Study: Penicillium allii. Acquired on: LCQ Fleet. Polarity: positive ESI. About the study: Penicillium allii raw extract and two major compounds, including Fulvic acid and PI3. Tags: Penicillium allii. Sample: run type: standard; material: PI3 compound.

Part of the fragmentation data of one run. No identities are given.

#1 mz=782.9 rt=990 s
strong (>30%): 502.5 520.6 599.7 723.7 724.9
medium (5-30%): 597.7 752.4 765.0 685.0 500.7 504.7 667.5 339.6
weak (<5%): 722.5 602.2

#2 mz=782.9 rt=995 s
strong (>30%): 520.7 502.7 723.8
medium (5-30%): 599.9 685.0 773.4 724.9 597.7 761.3 500.2 695.7 354.4 723.1 602.1 765.2 556.7 598.7 760.6 474.2 613.9 746.8
weak (<5%): 706.6 536.9

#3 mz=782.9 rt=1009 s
strong (>30%): 723.9 502.6 520.6 722.8 599.8
medium (5-30%): 685.0 598.0 575.7 739.8 603.3 621.9 534.9 547.8 709.8 724.7 759.0 678.9 424.8 714.6

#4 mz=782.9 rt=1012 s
strong (>30%): 502.6 684.9 520.7 723.9 599.7
medium (5-30%): 724.9 569.9 750.5 523.8 722.8 642.8 545.9 538.8 530.7 572.9 521.4 739.9 509.4 644.2 549.1 736.2 764.7 418.5 705.6
weak (<5%): 597.7 510.1 350.4 352.6

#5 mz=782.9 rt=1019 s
strong (>30%): 502.6 520.6 724.0
medium (5-30%): 599.7 724.9 495.5 685.0 598.0 598.9 739.0 765.9 695.8 722.6 709.0 601.6 522.9 540.1 606.9 446.8
weak (<5%): 748.0 366.7 505.2 437.6

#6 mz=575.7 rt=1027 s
strong (>30%): 263.3 319.4 239.3 501.8
medium (5-30%): 245.3 519.8 175.1 185.2 217.3 483.5 189.3 243.4 255.1 204.9 207.4 199.0 203.1 361.6 249.4 321.5 231.2
weak (<5%): 171.1 313.4 305.2 399.7 293.5 213.0 279.5

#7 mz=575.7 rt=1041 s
strong (>30%): 263.3 319.5 239.1 501.8
medium (5-30%): 199.2 189.1 245.3 175.2 203.3 301.2 483.8 171.0 519.7 281.2 249.4 243.3 185.2 215.2 163.0 279.4 295.6 177.2 335.6
weak (<5%): 221.2 465.9 337.5 323.4 305.2

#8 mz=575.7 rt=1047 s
strong (>30%): 263.4 319.4 501.7 239.2
medium (5-30%): 245.3 173.1 175.1 215.3 203.2 283.3 249.4 301.3 221.2 335.6 520.0 297.4 187.2 177.3 205.4 361.6 189.2 191.0
weak (<5%): 161.1 243.4 321.6 237.4 199.1 391.7

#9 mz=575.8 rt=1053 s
strong (>30%): 319.4 263.4 239.2 501.7 245.3
medium (5-30%): 249.2 237.3 177.2 189.2 313.5 175.2 321.3 301.5 213.3 185.0 265.1 483.8 193.1 281.3 163.1 227.3 219.2 187.2
weak (<5%): 295.5 257.4 255.5 221.2 279.5

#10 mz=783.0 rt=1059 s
strong (>30%): 723.7 502.6 685.0 736.6 520.6 488.1
medium (5-30%): 599.9 598.9 708.1 398.3 523.7 509.9 615.2 648.8 673.5 752.9 647.6 343.1 695.7 765.4 478.3 642.7 728.0 492.5 570.1
weak (<5%): 580.3 483.7 490.9

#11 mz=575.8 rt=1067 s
strong (>30%): 263.4 319.4 501.8 239.2
medium (5-30%): 175.0 245.4 235.3 189.1 301.5 199.3 237.3 313.6 173.0 213.2 255.4 297.3 179.1 249.3
weak (<5%): 519.8 243.4 217.2 241.4 483.8 186.9 191.3 281.5 247.4 177.3

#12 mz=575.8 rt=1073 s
strong (>30%): 263.4 319.3 501.8 239.2
medium (5-30%): 245.3 189.2 237.3 175.1 301.4 221.2 313.2 199.2 519.7 391.5 249.2 213.2 171.1 217.2 177.2 165.1 235.2 361.5 277.4 231.3
weak (<5%): 483.8 191.2 203.2 207.2

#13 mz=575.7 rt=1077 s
strong (>30%): 263.3 319.4 239.1 189.0 245.3
medium (5-30%): 501.8 177.2 235.2 335.3 163.0 265.3 249.4 173.0 175.2 361.5 313.4 277.2 519.7 241.4 375.6 305.5 389.8 161.0 201.2 301.4 199.1 279.2 257.1

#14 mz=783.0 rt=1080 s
strong (>30%): 502.6 684.8 520.6 723.7
medium (5-30%): 655.7 706.2 599.6 764.8 509.8 722.8 575.0 446.2 597.8 411.0 739.8 737.2 678.7 643.0 715.1 633.5 601.7 319.5 624.9 695.9 583.9 681.8 490.7

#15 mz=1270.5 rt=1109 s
strong (>30%): 1226.4 1252.5 1227.5 998.3
medium (5-30%): 1253.5 883.1 1097.3 999.3 1098.3 784.0 830.1 884.1 855.1 980.3 954.1
weak (<5%): 703.9 821.0 1026.3 856.2 955.3 685.0 580.7 981.2 785.0 831.0 1053.2 731.0 685.9

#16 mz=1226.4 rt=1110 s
strong (>30%): 954.2 1053.2 955.2 1054.4
medium (5-30%): 784.1 536.7 659.7 777.0 437.5 883.1 1081.4 684.9
weak (<5%): 830.1 981.4 982.2 649.8 785.1 778.0 856.1 546.6

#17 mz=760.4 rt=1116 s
strong (>30%): 371.2 355.2 445.3 429.2
medium (5-30%): 285.0 359.0 269.0 372.9 325.1
weak (<5%): 358.4 341.1 267.2 299.0 504.4 480.5

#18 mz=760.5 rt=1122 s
strong (>30%): 371.2 355.2 445.2 429.2
medium (5-30%): 285.0 358.9 269.1 372.9 325.1 341.2
weak (<5%): 267.1

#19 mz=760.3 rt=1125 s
strong (>30%): 371.2 355.2 445.3 429.3
medium (5-30%): 269.1 285.0 359.0 325.1 373.0 267.1 341.3
weak (<5%): 447.0 299.0 271.1 480.6 342.6 241.0

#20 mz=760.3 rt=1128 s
strong (>30%): 371.2 355.2 445.3 429.2
medium (5-30%): 285.0 269.0 359.1 325.2
weak (<5%): 373.0 298.9 358.5 267.0 341.2 504.5 673.9 430.3 447.2 653.2 343.0 503.5

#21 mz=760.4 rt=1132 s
strong (>30%): 371.2 355.2 445.3 429.3
medium (5-30%): 285.1 269.1 359.0 325.2 341.2 372.9
weak (<5%): 267.1 358.4 299.0 271.0

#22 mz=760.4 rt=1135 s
strong (>30%): 371.2 355.2 445.2 429.2
medium (5-30%): 285.0 269.1 358.9 373.1 325.2 341.1 267.0
weak (<5%): 241.0

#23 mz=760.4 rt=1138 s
strong (>30%): 371.2 355.2 445.3 429.2
medium (5-30%): 285.0 269.1 358.9 325.1 373.1
weak (<5%): 341.1 267.1 446.9 299.0 343.1

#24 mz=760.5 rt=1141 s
strong (>30%): 371.1 355.3 445.3 429.3
medium (5-30%): 285.1 269.1 359.1 325.2 341.3 373.2 358.4
weak (<5%): 267.0 372.4 342.8 271.1 299.0

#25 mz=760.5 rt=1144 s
strong (>30%): 371.3 355.2 445.2 429.2 285.0
medium (5-30%): 359.0 269.1 325.2 372.9
weak (<5%): 267.1 341.2 358.4 271.1 342.8

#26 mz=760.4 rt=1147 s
strong (>30%): 371.2 355.3 445.3 429.3
medium (5-30%): 358.9 285.1 269.1 372.9 325.2 341.2
weak (<5%): 447.1 267.2 339.3

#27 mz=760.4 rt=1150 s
strong (>30%): 371.2 355.2 445.2 429.3
medium (5-30%): 285.1 358.9 269.0 325.2 341.2 372.9
weak (<5%): 299.0 267.1 447.0

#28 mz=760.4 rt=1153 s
strong (>30%): 371.2 355.2 445.2 429.3 285.0
medium (5-30%): 359.0 269.1 373.1 341.2 325.1
weak (<5%): 267.1 299.0 271.1

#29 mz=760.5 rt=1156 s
strong (>30%): 355.2 371.2 445.3
medium (5-30%): 429.3 358.9 269.1 285.1 325.2 373.0
weak (<5%): 341.2 267.1 299.0 446.9 271.1

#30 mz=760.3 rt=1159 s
strong (>30%): 371.2 355.3 445.3 429.3
medium (5-30%): 269.1 285.0 359.0 372.9 325.2
weak (<5%): 299.0 341.2 358.4 271.2 267.1

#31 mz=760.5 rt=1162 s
strong (>30%): 371.2 355.2 445.2 429.3
medium (5-30%): 285.1 358.9 269.1 325.1 341.1
weak (<5%): 373.1 267.2 447.0 299.0 372.5

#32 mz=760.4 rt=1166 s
strong (>30%): 371.2 355.3 445.3 429.3
medium (5-30%): 285.1 358.9 269.1 325.1 373.1
weak (<5%): 341.2 298.9 267.1 447.0 271.1 342.9 673.8

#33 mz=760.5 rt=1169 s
strong (>30%): 371.2 355.3 445.2 429.2
medium (5-30%): 285.0 269.0 359.0 373.0 325.1
weak (<5%): 341.2 358.4 267.1 298.9 446.9

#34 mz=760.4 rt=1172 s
strong (>30%): 371.2 355.2 445.3 429.2
medium (5-30%): 285.1 358.9 269.1 325.1 373.0 267.1
weak (<5%): 341.2 298.9 447.2 271.1

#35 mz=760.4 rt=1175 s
strong (>30%): 371.2 355.3 445.3 429.3
medium (5-30%): 285.1 358.9 269.1 325.1 373.1 341.2
weak (<5%): 267.1 299.0 271.1 447.0

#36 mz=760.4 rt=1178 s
strong (>30%): 371.2 355.2 445.2 429.3
medium (5-30%): 285.1 359.0 269.1 373.0 341.2 267.1 325.0 298.8
weak (<5%): 271.1 447.0

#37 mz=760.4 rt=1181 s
strong (>30%): 371.2 355.2 445.2 429.3
medium (5-30%): 285.1 359.0 269.1 325.1 373.1 341.3
weak (<5%): 267.1 299.1 271.0

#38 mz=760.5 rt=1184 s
strong (>30%): 355.3 371.2 445.2 429.3
medium (5-30%): 285.1 359.0 269.1 373.0 325.1
weak (<5%): 341.2 267.1 299.1 342.8 447.2 241.0

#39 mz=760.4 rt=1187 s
strong (>30%): 371.1 355.2 445.3 429.3
medium (5-30%): 285.1 269.1 359.0 325.1 373.1 299.0
weak (<5%): 341.2 267.1 358.3 372.4 446.9

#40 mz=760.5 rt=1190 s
strong (>30%): 371.1 355.3 445.2 429.3 285.1
medium (5-30%): 269.0 358.9 373.0 325.1
weak (<5%): 267.1 299.0 341.1 447.2

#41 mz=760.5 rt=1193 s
strong (>30%): 355.3 371.2 445.2 429.3
medium (5-30%): 285.1 269.0 358.9 373.0 325.1
weak (<5%): 341.2 267.1 299.0 271.1

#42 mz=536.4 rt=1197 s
strong (>30%): 519.2 298.9 503.3
medium (5-30%): 281.2
weak (<5%): 415.3 283.2

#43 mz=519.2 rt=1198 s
strong (>30%): 299.0 503.2
medium (5-30%): 281.2 415.3
weak (<5%): 359.0 283.1

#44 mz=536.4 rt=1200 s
strong (>30%): 519.2 298.9 503.3
medium (5-30%): 281.2 415.2 298.3
weak (<5%): 297.2

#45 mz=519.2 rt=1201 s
strong (>30%): 299.1 503.3
medium (5-30%): 281.2 298.4 415.3
weak (<5%): 359.1 297.3 283.0 239.0

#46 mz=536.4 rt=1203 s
strong (>30%): 298.9 519.2 503.2
medium (5-30%): 281.2
weak (<5%): 415.2 283.2 359.0

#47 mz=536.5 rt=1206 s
strong (>30%): 519.2 298.9 503.2
medium (5-30%): 281.1
weak (<5%): 415.2 359.0 297.1

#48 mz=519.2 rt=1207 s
strong (>30%): 298.9 503.3
medium (5-30%): 281.2 415.2
weak (<5%): 283.0 359.0 297.3 239.0

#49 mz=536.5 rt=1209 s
strong (>30%): 519.3 298.9 503.3
medium (5-30%): 281.1
weak (<5%): 415.2 297.1

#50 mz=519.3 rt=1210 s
strong (>30%): 299.0 503.2
medium (5-30%): 281.1 298.4 415.4 283.0
weak (<5%): 358.7 239.0

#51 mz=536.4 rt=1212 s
strong (>30%): 298.9 519.2 503.3
medium (5-30%): 281.2
weak (<5%): 415.3 297.1 359.1 283.1
